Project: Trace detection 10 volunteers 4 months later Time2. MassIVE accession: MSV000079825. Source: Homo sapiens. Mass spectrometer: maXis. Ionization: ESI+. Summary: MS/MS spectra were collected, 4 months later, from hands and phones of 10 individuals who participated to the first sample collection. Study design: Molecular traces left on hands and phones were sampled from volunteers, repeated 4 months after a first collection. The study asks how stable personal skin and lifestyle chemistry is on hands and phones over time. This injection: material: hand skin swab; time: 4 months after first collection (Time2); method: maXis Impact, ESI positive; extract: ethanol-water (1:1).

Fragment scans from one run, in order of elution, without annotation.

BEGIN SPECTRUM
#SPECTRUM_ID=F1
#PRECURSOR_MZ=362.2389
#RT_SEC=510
peak_mz & abundance \\
362.2383 & 100 \\
226.9503 & 17 \\
191.0719 & 12 \\
158.9685 & 8 \\
226.9926 & 7 \\
82.9897 & 7 \\
85.0989 & 7 \\
296.8712 & 6 \\
90.9759 & 6 \\
360.3294 & 5 \\
148.9575 & 5 \\
240.0509 & 4 \\
358.6917 & 2 \\
330.2297 & 2 \\
360.2387 & 2 \\
122.0249 & 1 \\
END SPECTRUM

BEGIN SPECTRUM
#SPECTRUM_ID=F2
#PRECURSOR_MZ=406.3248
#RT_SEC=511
peak_mz & abundance \\
406.3278 & 100 \\
360.3186 & 15 \\
336.8042 & 11 \\
273.2434 & 11 \\
335.1699 & 10 \\
348.3224 & 9 \\
163.1474 & 8 \\
258.2236 & 8 \\
280.2657 & 8 \\
95.0825 & 8 \\
145.9556 & 7 \\
339.1495 & 7 \\
123.0801 & 7 \\
363.1793 & 7 \\
361.3277 & 6 \\
401.3279 & 4 \\
338.0253 & 4 \\
242.3069 & 2 \\
362.3112 & 2 \\
END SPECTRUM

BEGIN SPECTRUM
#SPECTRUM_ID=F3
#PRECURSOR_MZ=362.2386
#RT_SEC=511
peak_mz & abundance \\
362.2415 & 100 \\
226.9480 & 34 \\
90.9734 & 20 \\
99.1125 & 11 \\
360.3659 & 11 \\
158.9620 & 11 \\
91.9817 & 9 \\
360.3045 & 9 \\
196.8730 & 8 \\
135.0099 & 8 \\
344.2338 & 7 \\
160.8549 & 4 \\
356.0387 & 4 \\
227.0853 & 2 \\
227.0253 & 2 \\
227.2052 & 2 \\
END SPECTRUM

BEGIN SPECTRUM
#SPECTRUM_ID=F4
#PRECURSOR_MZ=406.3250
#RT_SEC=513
peak_mz & abundance \\
406.3274 & 100 \\
367.2137 & 17 \\
117.0915 & 12 \\
360.3181 & 12 \\
361.3402 & 10 \\
259.2446 & 9 \\
339.2973 & 8 \\
358.3027 & 8 \\
213.0480 & 8 \\
218.9241 & 7 \\
385.2252 & 7 \\
189.1697 & 7 \\
199.1132 & 7 \\
361.3297 & 7 \\
361.0127 & 6 \\
262.0722 & 6 \\
360.1699 & 6 \\
356.3727 & 6 \\
334.3139 & 5 \\
362.1329 & 5 \\
376.3164 & 4 \\
379.2486 & 3 \\
317.0324 & 2 \\
398.0846 & 2 \\
END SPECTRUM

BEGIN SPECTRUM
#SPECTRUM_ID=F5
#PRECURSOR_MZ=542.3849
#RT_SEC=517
peak_mz & abundance \\
173.1521 & 100 \\
214.1519 & 97 \\
243.1786 & 90 \\
117.0918 & 85 \\
115.1117 & 68 \\
185.1340 & 59 \\
233.1717 & 57 \\
272.6998 & 55 \\
406.3251 & 46 \\
101.0920 & 45 \\
540.3735 & 43 \\
371.2399 & 40 \\
387.2758 & 37 \\
487.3434 & 37 \\
467.3079 & 37 \\
538.8973 & 36 \\
487.3152 & 35 \\
235.1609 & 32 \\
301.2167 & 31 \\
446.3171 & 31 \\
81.0303 & 30 \\
369.2679 & 30 \\
429.2812 & 29 \\
116.1108 & 28 \\
157.1012 & 27 \\
511.3754 & 27 \\
205.1604 & 27 \\
381.2755 & 27 \\
427.3254 & 27 \\
255.1598 & 26 \\
174.1513 & 26 \\
215.1541 & 26 \\
377.1943 & 26 \\
510.8355 & 26 \\
520.6433 & 26 \\
540.4355 & 26 \\
END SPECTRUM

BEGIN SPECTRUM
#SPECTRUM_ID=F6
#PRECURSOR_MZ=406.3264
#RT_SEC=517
peak_mz & abundance \\
406.3280 & 100 \\
360.3264 & 33 \\
283.1624 & 22 \\
365.3070 & 22 \\
278.1114 & 20 \\
361.3280 & 19 \\
389.3230 & 13 \\
337.3822 & 10 \\
388.0988 & 9 \\
402.8371 & 7 \\
END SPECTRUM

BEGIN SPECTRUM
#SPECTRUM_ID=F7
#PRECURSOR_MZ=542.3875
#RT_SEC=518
peak_mz & abundance \\
214.1532 & 100 \\
173.1521 & 90 \\
185.1328 & 90 \\
115.1121 & 81 \\
81.0290 & 65 \\
510.8439 & 35 \\
539.3535 & 35 \\
272.1985 & 34 \\
540.3610 & 34 \\
243.1762 & 33 \\
445.3193 & 33 \\
389.2762 & 32 \\
311.2245 & 31 \\
539.8622 & 31 \\
200.9633 & 28 \\
330.2337 & 28 \\
231.1950 & 27 \\
369.2574 & 27 \\
522.4526 & 25 \\
538.8725 & 25 \\
509.8422 & 24 \\
183.0965 & 24 \\
487.3368 & 24 \\
539.3795 & 24 \\
244.1652 & 23 \\
150.1332 & 23 \\
539.3701 & 22 \\
149.1326 & 21 \\
301.2199 & 21 \\
302.2209 & 21 \\
510.3545 & 21 \\
159.1359 & 21 \\
495.3462 & 21 \\
99.0771 & 20 \\
272.7000 & 20 \\
273.1981 & 20 \\
END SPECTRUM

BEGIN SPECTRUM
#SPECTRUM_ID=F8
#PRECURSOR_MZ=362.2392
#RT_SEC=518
peak_mz & abundance \\
362.2422 & 100 \\
226.9499 & 27 \\
158.9637 & 19 \\
90.9712 & 13 \\
237.9467 & 10 \\
165.1214 & 8 \\
294.9373 & 7 \\
111.1520 & 7 \\
296.9024 & 7 \\
232.0614 & 6 \\
90.9845 & 6 \\
81.0826 & 6 \\
228.9612 & 5 \\
327.8114 & 4 \\
239.1917 & 4 \\
360.3260 & 4 \\
161.1660 & 3 \\
91.9743 & 2 \\
END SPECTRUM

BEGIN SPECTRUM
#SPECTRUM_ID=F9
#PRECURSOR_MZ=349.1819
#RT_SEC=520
peak_mz & abundance \\
349.1817 & 100 \\
159.9703 & 7 \\
179.1801 & 7 \\
347.2860 & 7 \\
165.1441 & 6 \\
185.1757 & 6 \\
321.3068 & 6 \\
238.2226 & 6 \\
193.1462 & 5 \\
277.0202 & 5 \\
347.1722 & 5 \\
182.7893 & 5 \\
303.3043 & 4 \\
333.3090 & 4 \\
318.0331 & 3 \\
304.2607 & 3 \\
137.1319 & 3 \\
END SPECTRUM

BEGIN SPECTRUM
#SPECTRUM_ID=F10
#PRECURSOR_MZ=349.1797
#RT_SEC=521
peak_mz & abundance \\
349.1821 & 100 \\
347.1726 & 26 \\
347.1986 & 16 \\
331.3919 & 13 \\
123.1179 & 12 \\
109.0989 & 11 \\
179.1057 & 11 \\
191.1876 & 10 \\
219.7589 & 10 \\
304.2638 & 10 \\
251.1762 & 10 \\
321.3322 & 9 \\
249.2181 & 8 \\
303.2874 & 7 \\
END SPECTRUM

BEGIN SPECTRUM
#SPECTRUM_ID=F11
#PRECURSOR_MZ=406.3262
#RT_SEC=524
peak_mz & abundance \\
406.3295 & 100 \\
360.3266 & 25 \\
226.9471 & 9 \\
325.2747 & 8 \\
337.0999 & 8 \\
132.9870 & 8 \\
404.1273 & 8 \\
348.2367 & 7 \\
367.2486 & 7 \\
232.2122 & 7 \\
365.3479 & 7 \\
389.3730 & 6 \\
149.0251 & 6 \\
320.8605 & 6 \\
363.2055 & 5 \\
333.1722 & 5 \\
364.3101 & 5 \\
363.4104 & 4 \\
403.2955 & 4 \\
361.3153 & 4 \\
404.2953 & 3 \\
370.8157 & 2 \\
394.8352 & 2 \\
END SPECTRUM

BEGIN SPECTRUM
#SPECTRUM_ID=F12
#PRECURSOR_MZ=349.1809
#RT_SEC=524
peak_mz & abundance \\
349.1842 & 100 \\
144.9210 & 6 \\
321.3277 & 6 \\
347.1902 & 6 \\
125.0931 & 5 \\
281.2025 & 4 \\
238.2222 & 4 \\
301.1725 & 4 \\
347.1642 & 4 \\
133.1018 & 4 \\
334.2993 & 3 \\
294.0892 & 2 \\
293.9971 & 2 \\
322.3452 & 2 \\
END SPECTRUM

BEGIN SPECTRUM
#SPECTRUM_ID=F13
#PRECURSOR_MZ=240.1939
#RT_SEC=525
peak_mz & abundance \\
240.1965 & 100 \\
83.0851 & 19 \\
133.0837 & 13 \\
85.1008 & 11 \\
181.1622 & 11 \\
182.1577 & 10 \\
97.0980 & 7 \\
193.8246 & 6 \\
90.9711 & 5 \\
125.1112 & 4 \\
192.0692 & 2 \\
END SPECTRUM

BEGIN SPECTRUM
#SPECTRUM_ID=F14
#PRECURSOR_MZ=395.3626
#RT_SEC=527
peak_mz & abundance \\
395.3677 & 100 \\
393.2921 & 44 \\
393.2080 & 38 \\
338.3361 & 29 \\
109.1002 & 25 \\
213.1594 & 22 \\
145.0973 & 20 \\
96.0889 & 20 \\
106.0735 & 19 \\
199.1456 & 18 \\
174.1319 & 18 \\
229.1994 & 18 \\
173.1403 & 18 \\
160.1244 & 17 \\
125.1315 & 16 \\
97.0982 & 15 \\
105.0707 & 15 \\
175.1560 & 14 \\
379.3511 & 14 \\
227.1761 & 14 \\
153.1602 & 14 \\
159.1211 & 14 \\
350.3362 & 14 \\
202.1616 & 14 \\
283.2467 & 14 \\
123.1137 & 13 \\
226.9479 & 13 \\
121.0982 & 13 \\
187.1450 & 13 \\
216.9331 & 13 \\
329.2295 & 13 \\
221.2369 & 12 \\
133.0991 & 12 \\
201.1695 & 12 \\
271.7496 & 12 \\
134.1054 & 12 \\
END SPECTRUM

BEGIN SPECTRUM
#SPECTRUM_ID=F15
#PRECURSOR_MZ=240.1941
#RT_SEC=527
peak_mz & abundance \\
240.1964 & 100 \\
172.8674 & 19 \\
152.1059 & 16 \\
181.1816 & 16 \\
217.0357 & 12 \\
229.0488 & 12 \\
126.1063 & 10 \\
181.1602 & 6 \\
125.0959 & 3 \\
END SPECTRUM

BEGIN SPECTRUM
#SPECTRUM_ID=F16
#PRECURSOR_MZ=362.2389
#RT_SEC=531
peak_mz & abundance \\
362.2406 & 100 \\
360.3191 & 29 \\
158.9612 & 29 \\
226.9494 & 28 \\
90.9762 & 18 \\
260.2841 & 10 \\
317.1779 & 9 \\
266.1380 & 6 \\
296.9804 & 6 \\
358.9851 & 6 \\
227.9678 & 6 \\
166.9160 & 5 \\
206.7738 & 5 \\
228.2654 & 3 \\
203.0956 & 3 \\
297.1622 & 2 \\
309.0850 & 2 \\
END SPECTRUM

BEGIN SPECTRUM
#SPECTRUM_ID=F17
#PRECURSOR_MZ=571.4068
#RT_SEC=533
peak_mz & abundance \\
115.1094 & 100 \\
214.1534 & 86 \\
243.1714 & 73 \\
117.0908 & 55 \\
164.9175 & 54 \\
503.3832 & 44 \\
185.1339 & 42 \\
81.0297 & 42 \\
371.2325 & 42 \\
173.1487 & 40 \\
487.3136 & 37 \\
429.2750 & 36 \\
101.1019 & 33 \\
272.1906 & 29 \\
369.2672 & 29 \\
232.2045 & 28 \\
90.9767 & 26 \\
215.1451 & 26 \\
97.1038 & 26 \\
174.1544 & 25 \\
321.8672 & 25 \\
347.2687 & 25 \\
347.2946 & 25 \\
99.0769 & 24 \\
231.1994 & 24 \\
331.2226 & 24 \\
568.9045 & 24 \\
301.7190 & 23 \\
389.2950 & 23 \\
568.3544 & 23 \\
307.2396 & 23 \\
503.3506 & 23 \\
543.3691 & 23 \\
405.3092 & 22 \\
535.5340 & 22 \\
539.8860 & 22 \\
END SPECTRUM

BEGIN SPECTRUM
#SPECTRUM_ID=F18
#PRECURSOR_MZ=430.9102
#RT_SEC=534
peak_mz & abundance \\
226.9512 & 100 \\
158.9633 & 55 \\
362.9250 & 29 \\
90.9763 & 27 \\
294.9368 & 21 \\
245.9734 & 13 \\
164.1380 & 12 \\
311.2865 & 12 \\
177.0075 & 11 \\
364.9264 & 11 \\
227.9501 & 10 \\
362.2169 & 10 \\
295.9425 & 10 \\
310.2867 & 10 \\
91.9856 & 9 \\
301.1592 & 9 \\
361.3122 & 9 \\
428.3089 & 9 \\
429.3598 & 9 \\
411.3739 & 9 \\
160.7970 & 8 \\
429.2813 & 8 \\
429.3162 & 8 \\
279.2274 & 5 \\
297.2244 & 3 \\
END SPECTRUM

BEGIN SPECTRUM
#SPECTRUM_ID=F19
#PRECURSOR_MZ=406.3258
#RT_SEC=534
peak_mz & abundance \\
406.3277 & 100 \\
360.3191 & 21 \\
360.2764 & 11 \\
388.1612 & 11 \\
210.1735 & 10 \\
135.0000 & 9 \\
148.9234 & 9 \\
133.0997 & 9 \\
243.1257 & 8 \\
185.1378 & 8 \\
290.7511 & 8 \\
360.3633 & 8 \\
404.2481 & 8 \\
404.3583 & 8 \\
403.3163 & 7 \\
361.3288 & 6 \\
337.0968 & 6 \\
202.9626 & 6 \\
305.1511 & 5 \\
END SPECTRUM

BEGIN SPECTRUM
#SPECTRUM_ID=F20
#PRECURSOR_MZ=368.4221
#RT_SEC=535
peak_mz & abundance \\
368.4258 & 100 \\
323.0789 & 5 \\
366.2166 & 4 \\
366.4049 & 4 \\
102.1251 & 4 \\
366.3728 & 4 \\
352.3914 & 3 \\
301.2128 & 3 \\
366.1481 & 3 \\
349.2708 & 3 \\
284.3290 & 3 \\
366.6700 & 2 \\
366.8110 & 2 \\
150.1550 & 2 \\
287.2697 & 2 \\
END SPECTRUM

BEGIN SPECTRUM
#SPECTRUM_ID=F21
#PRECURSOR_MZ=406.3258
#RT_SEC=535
peak_mz & abundance \\
406.3281 & 100 \\
360.3245 & 19 \\
374.3201 & 16 \\
404.3564 & 15 \\
135.0031 & 13 \\
228.1846 & 12 \\
207.0404 & 12 \\
172.1246 & 10 \\
184.8915 & 10 \\
339.1721 & 9 \\
361.3220 & 9 \\
358.2998 & 8 \\
291.8892 & 7 \\
401.0375 & 6 \\
334.3038 & 5 \\
360.1557 & 4 \\
END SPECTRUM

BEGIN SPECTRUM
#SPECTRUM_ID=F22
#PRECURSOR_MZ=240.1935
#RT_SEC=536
peak_mz & abundance \\
240.1966 & 100 \\
181.1570 & 12 \\
112.0477 & 11 \\
152.1053 & 9 \\
158.9729 & 8 \\
174.0757 & 8 \\
180.7799 & 8 \\
183.0535 & 7 \\
180.0181 & 7 \\
181.2083 & 7 \\
123.1115 & 7 \\
125.1092 & 6 \\
199.1140 & 4 \\
128.1055 & 3 \\
222.1733 & 3 \\
END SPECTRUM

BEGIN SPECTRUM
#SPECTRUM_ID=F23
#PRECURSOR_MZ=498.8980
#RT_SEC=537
peak_mz & abundance \\
226.9506 & 100 \\
362.9279 & 44 \\
158.9642 & 29 \\
90.9803 & 16 \\
429.2892 & 14 \\
184.8919 & 12 \\
186.9081 & 12 \\
466.3248 & 12 \\
318.8721 & 12 \\
327.8008 & 11 \\
320.8690 & 11 \\
294.9398 & 11 \\
365.2011 & 11 \\
364.9577 & 10 \\
496.3216 & 10 \\
496.3836 & 10 \\
497.2753 & 10 \\
228.9523 & 10 \\
426.3392 & 10 \\
497.3596 & 9 \\
496.8138 & 8 \\
254.2454 & 8 \\
432.8527 & 8 \\
276.9447 & 7 \\
363.9357 & 7 \\
362.9605 & 6 \\
214.1805 & 6 \\
496.2861 & 4 \\
496.7473 & 3 \\
496.2506 & 3 \\
END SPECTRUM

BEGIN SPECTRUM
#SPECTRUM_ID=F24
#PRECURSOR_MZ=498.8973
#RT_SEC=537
peak_mz & abundance \\
226.9516 & 100 \\
362.9298 & 59 \\
158.9628 & 41 \\
90.9758 & 17 \\
366.9453 & 16 \\
497.3199 & 16 \\
363.9245 & 15 \\
226.9841 & 15 \\
300.2041 & 14 \\
383.2335 & 13 \\
227.9571 & 13 \\
160.9591 & 12 \\
464.3407 & 12 \\
432.8943 & 11 \\
497.3553 & 11 \\
298.7197 & 11 \\
429.2827 & 10 \\
292.1722 & 10 \\
441.2993 & 9 \\
455.3187 & 9 \\
373.2705 & 9 \\
478.4748 & 9 \\
111.9551 & 8 \\
257.8794 & 8 \\
430.9123 & 8 \\
294.9411 & 8 \\
184.8866 & 7 \\
227.7885 & 6 \\
241.9114 & 6 \\
468.7599 & 6 \\
496.3795 & 4 \\
END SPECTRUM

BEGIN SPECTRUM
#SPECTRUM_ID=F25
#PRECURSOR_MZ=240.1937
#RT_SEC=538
peak_mz & abundance \\
240.1962 & 100 \\
237.1310 & 20 \\
210.1193 & 18 \\
125.0966 & 17 \\
182.1665 & 12 \\
153.1577 & 12 \\
90.9732 & 11 \\
139.1088 & 11 \\
181.1587 & 11 \\
111.0808 & 9 \\
END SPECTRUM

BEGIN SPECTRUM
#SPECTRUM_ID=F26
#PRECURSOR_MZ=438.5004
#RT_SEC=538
peak_mz & abundance \\
438.5018 & 100 \\
270.3108 & 7 \\
243.2909 & 4 \\
212.2335 & 4 \\
158.9705 & 3 \\
302.9865 & 3 \\
308.9079 & 3 \\
271.3154 & 3 \\
338.3450 & 3 \\
326.3936 & 3 \\
234.8899 & 3 \\
107.0898 & 3 \\
296.3304 & 3 \\
219.1608 & 2 \\
351.1525 & 2 \\
348.3349 & 2 \\
161.1763 & 2 \\
434.8386 & 2 \\
272.3274 & 2 \\
436.3527 & 2 \\
255.2144 & 2 \\
434.9548 & 2 \\
435.9141 & 2 \\
END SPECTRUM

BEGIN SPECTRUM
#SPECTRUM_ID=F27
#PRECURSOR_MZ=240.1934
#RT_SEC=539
peak_mz & abundance \\
240.1947 & 100 \\
181.1591 & 20 \\
97.1080 & 19 \\
182.1527 & 12 \\
163.1456 & 12 \\
152.1103 & 9 \\
125.0915 & 8 \\
END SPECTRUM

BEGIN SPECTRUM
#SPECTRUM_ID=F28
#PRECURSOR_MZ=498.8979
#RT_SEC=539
peak_mz & abundance \\
226.9517 & 100 \\
90.9774 & 22 \\
158.9650 & 20 \\
362.9216 & 18 \\
477.2263 & 15 \\
294.9616 & 13 \\
430.9421 & 13 \\
228.9595 & 13 \\
497.3370 & 12 \\
205.1695 & 12 \\
496.4417 & 12 \\
434.3117 & 11 \\
426.3272 & 11 \\
431.9963 & 11 \\
360.3266 & 10 \\
455.3145 & 10 \\
497.3692 & 10 \\
162.0163 & 9 \\
442.2933 & 9 \\
459.3153 & 9 \\
381.3657 & 8 \\
497.0227 & 8 \\
227.9508 & 8 \\
336.0828 & 8 \\
431.7936 & 8 \\
457.1340 & 8 \\
430.9147 & 8 \\
432.0956 & 8 \\
226.9962 & 7 \\
425.4277 & 7 \\
430.3061 & 7 \\
429.2869 & 6 \\
479.3590 & 6 \\
429.7613 & 6 \\
469.8335 & 6 \\
490.9494 & 5 \\
END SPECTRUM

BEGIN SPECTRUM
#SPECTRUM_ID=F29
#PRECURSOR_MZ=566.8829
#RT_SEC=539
peak_mz & abundance \\
226.9506 & 100 \\
158.9640 & 45 \\
544.3806 & 35 \\
430.9098 & 23 \\
294.9308 & 23 \\
362.9240 & 22 \\
564.3594 & 16 \\
262.2508 & 15 \\
363.9203 & 15 \\
532.8710 & 15 \\
533.8789 & 14 \\
564.8578 & 14 \\
172.0807 & 14 \\
159.9658 & 14 \\
125.0581 & 13 \\
137.1324 & 13 \\
164.9197 & 13 \\
495.8387 & 13 \\
500.9661 & 13 \\
442.2950 & 13 \\
498.9007 & 13 \\
250.1526 & 12 \\
313.3381 & 12 \\
447.3320 & 12 \\
564.7460 & 12 \\
228.9585 & 11 \\
387.2532 & 11 \\
153.0912 & 11 \\
520.3675 & 11 \\
369.2632 & 10 \\
382.8675 & 10 \\
564.4069 & 10 \\
END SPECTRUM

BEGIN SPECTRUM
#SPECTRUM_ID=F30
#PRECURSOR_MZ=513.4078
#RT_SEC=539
peak_mz & abundance \\
513.4125 & 100 \\
511.3969 & 33 \\
142.9365 & 28 \\
510.5488 & 11 \\
101.1062 & 10 \\
444.2980 & 10 \\
379.3318 & 9 \\
226.9497 & 9 \\
175.9558 & 9 \\
229.1513 & 9 \\
283.2635 & 9 \\
511.8132 & 9 \\
511.5431 & 8 \\
510.8546 & 8 \\
443.8073 & 8 \\
306.8929 & 7 \\
447.9046 & 7 \\
90.9903 & 6 \\
511.2794 & 6 \\
242.9200 & 6 \\
254.2488 & 6 \\
472.8884 & 6 \\
510.6702 & 6 \\
443.3110 & 6 \\
510.3575 & 6 \\
329.2115 & 5 \\
470.3254 & 5 \\
158.9630 & 4 \\
216.9244 & 4 \\
504.0624 & 4 \\
END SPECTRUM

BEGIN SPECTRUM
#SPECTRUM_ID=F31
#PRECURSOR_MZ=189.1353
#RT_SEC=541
peak_mz & abundance \\
189.1379 & 100 \\
106.8983 & 21 \\
133.0770 & 15 \\
165.9455 & 14 \\
174.1255 & 13 \\
149.1253 & 9 \\
END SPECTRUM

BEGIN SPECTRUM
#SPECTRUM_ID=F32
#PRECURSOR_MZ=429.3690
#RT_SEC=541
peak_mz & abundance \\
429.3700 & 100 \\
226.9515 & 50 \\
362.9275 & 20 \\
427.2990 & 19 \\
427.3778 & 18 \\
158.9643 & 14 \\
394.3661 & 12 \\
411.3631 & 12 \\
90.9773 & 12 \\
412.4370 & 11 \\
147.1275 & 11 \\
217.1088 & 11 \\
164.1459 & 10 \\
273.2211 & 10 \\
254.1977 & 10 \\
316.9060 & 10 \\
226.9869 & 9 \\
393.3518 & 9 \\
161.0927 & 9 \\
175.1176 & 9 \\
177.1508 & 9 \\
197.1277 & 9 \\
320.8723 & 9 \\
163.1148 & 9 \\
367.1279 & 8 \\
384.3482 & 8 \\
121.0991 & 8 \\
271.2083 & 8 \\
295.2416 & 8 \\
215.1747 & 7 \\
124.1249 & 7 \\
235.2436 & 7 \\
201.1213 & 7 \\
412.3662 & 7 \\
395.3627 & 7 \\
360.3229 & 7 \\
END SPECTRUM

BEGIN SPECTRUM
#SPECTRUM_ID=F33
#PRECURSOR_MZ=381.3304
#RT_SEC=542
peak_mz & abundance \\
381.3326 & 100 \\
158.9639 & 7 \\
349.1857 & 6 \\
226.9599 & 6 \\
348.2751 & 6 \\
125.1314 & 6 \\
226.2169 & 6 \\
242.9213 & 6 \\
90.9712 & 6 \\
227.7612 & 5 \\
295.1082 & 5 \\
337.1010 & 5 \\
338.3357 & 5 \\
295.0706 & 5 \\
379.3031 & 5 \\
376.7851 & 4 \\
287.3375 & 1 \\
END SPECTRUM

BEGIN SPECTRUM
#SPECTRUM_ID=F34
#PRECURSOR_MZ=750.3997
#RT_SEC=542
peak_mz & abundance \\
709.3814 & 100 \\
710.3871 & 85 \\
711.3841 & 74 \\
693.3520 & 39 \\
331.1362 & 27 \\
473.1648 & 19 \\
712.3729 & 18 \\
748.4795 & 17 \\
637.2766 & 16 \\
471.1544 & 15 \\
695.3531 & 15 \\
346.3094 & 15 \\
366.8953 & 15 \\
717.4325 & 14 \\
746.5946 & 14 \\
518.3122 & 13 \\
681.4851 & 13 \\
747.1331 & 13 \\
441.2820 & 13 \\
735.4882 & 13 \\
726.9259 & 13 \\
750.4061 & 13 \\
200.9482 & 12 \\
611.8990 & 12 \\
683.1227 & 12 \\
253.0715 & 12 \\
715.9726 & 12 \\
727.4626 & 12 \\
746.5348 & 12 \\
738.6545 & 12 \\
747.5287 & 12 \\
677.3234 & 12 \\
300.9974 & 11 \\
649.0905 & 11 \\
613.5395 & 11 \\
694.0691 & 11 \\
END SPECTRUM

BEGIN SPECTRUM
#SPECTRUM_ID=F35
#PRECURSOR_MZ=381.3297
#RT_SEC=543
peak_mz & abundance \\
381.3345 & 100 \\
338.3486 & 33 \\
321.0650 & 24 \\
163.1480 & 24 \\
151.1226 & 24 \\
240.2426 & 22 \\
100.0781 & 21 \\
342.1996 & 19 \\
340.3686 & 17 \\
323.3371 & 16 \\
207.2098 & 14 \\
243.9400 & 14 \\
379.3238 & 14 \\
373.7626 & 13 \\
242.2054 & 13 \\
325.9872 & 13 \\
339.3340 & 12 \\
313.7961 & 6 \\
379.2463 & 4 \\
END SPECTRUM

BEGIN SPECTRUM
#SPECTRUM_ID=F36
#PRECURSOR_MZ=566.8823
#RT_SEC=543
peak_mz & abundance \\
226.9473 & 100 \\
362.9281 & 57 \\
566.8816 & 42 \\
564.8643 & 41 \\
430.9160 & 39 \\
158.9636 & 39 \\
565.3814 & 32 \\
124.0806 & 27 \\
564.3560 & 25 \\
294.9357 & 25 \\
310.1753 & 25 \\
201.0960 & 24 \\
227.9506 & 23 \\
301.1564 & 20 \\
564.4437 & 20 \\
200.9521 & 19 \\
533.8417 & 19 \\
183.0993 & 19 \\
498.9059 & 19 \\
381.3499 & 18 \\
227.0290 & 17 \\
272.1466 & 17 \\
431.9091 & 17 \\
563.3559 & 17 \\
159.9631 & 16 \\
301.2220 & 16 \\
419.0721 & 16 \\
563.6205 & 16 \\
563.5638 & 16 \\
564.2822 & 16 \\
480.3701 & 15 \\
525.2134 & 15 \\
548.4949 & 15 \\
441.2865 & 15 \\
469.9238 & 15 \\
END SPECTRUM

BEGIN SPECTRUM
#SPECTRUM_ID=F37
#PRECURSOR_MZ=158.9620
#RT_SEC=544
peak_mz & abundance \\
90.9753 & 100 \\
158.9586 & 17 \\
91.0014 & 15 \\
91.9818 & 12 \\
147.9704 & 12 \\
END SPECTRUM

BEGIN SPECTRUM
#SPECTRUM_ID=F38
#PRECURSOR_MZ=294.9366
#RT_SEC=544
peak_mz & abundance \\
226.9504 & 100 \\
158.9641 & 90 \\
90.9751 & 65 \\
227.9621 & 47 \\
179.0949 & 18 \\
292.8692 & 16 \\
248.3075 & 10 \\
277.2157 & 10 \\
END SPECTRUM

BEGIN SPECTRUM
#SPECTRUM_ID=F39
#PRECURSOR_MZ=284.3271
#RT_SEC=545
peak_mz & abundance \\
284.3311 & 100 \\
216.9231 & 58 \\
239.1513 & 47 \\
90.9729 & 44 \\
224.1707 & 28 \\
240.2297 & 28 \\
END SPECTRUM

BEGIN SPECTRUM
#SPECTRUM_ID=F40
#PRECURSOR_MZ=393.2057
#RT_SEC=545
peak_mz & abundance \\
391.1969 & 100 \\
239.2251 & 91 \\
173.1313 & 78 \\
273.8724 & 76 \\
90.9729 & 63 \\
247.1297 & 62 \\
320.6900 & 62 \\
391.0958 & 47 \\
389.4484 & 40 \\
388.4279 & 37 \\
390.7574 & 37 \\
327.2274 & 35 \\
END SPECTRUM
